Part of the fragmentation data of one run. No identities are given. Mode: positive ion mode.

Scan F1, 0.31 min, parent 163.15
120.048|4; 104.052|4; 102.939|90; 102.037|23; 85.060|3; 60.023|100

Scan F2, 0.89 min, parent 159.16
141.177|5; 101.067|28; 89.052|100; 60.113|27

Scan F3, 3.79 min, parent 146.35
129.065|100; 87.097|7; 75.024|26; 72.064|51; 60.042|12

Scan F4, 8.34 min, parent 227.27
155.190|41; 143.265|17; 139.232|100; 127.139|69; 84.182|5

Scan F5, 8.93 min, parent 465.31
448.353|31; 447.307|83; 446.390|57; 435.321|9; 434.318|8; 433.376|73; 432.411|7; 422.499|10; 421.371|14; 420.273|5; 419.768|8; 408.042|15; 407.366|86; 406.262|64; 405.190|100; 404.488|27; 395.406|10; 394.364|4; 392.129|9; 391.410|22; 390.274|19; 365.232|10; 360.325|9; 353.273|4; 352.364|5; 349.000|4; 338.191|35; 337.405|8; 333.143|34; 326.091|5; 322.314|8; 317.062|48; 295.907|15; 295.141|8; 288.863|7; 177.091|4

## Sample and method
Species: Mus musculus
Mass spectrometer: LTQ FT
Study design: Mouse embryo tissue sections at embryonic day 12.5 or 15.5 were analysed by nanoDESI mass spectrometry with data-dependent MS/MS. Different embryonic regions (spinal cord, motor pool, limb, abdomen, trunk) and solvents were sampled, covering phospholipids and small metabolites.
Material: abdomen tissue section
Dataset: mouse embryo tissue section nanoDESI data dependent collection
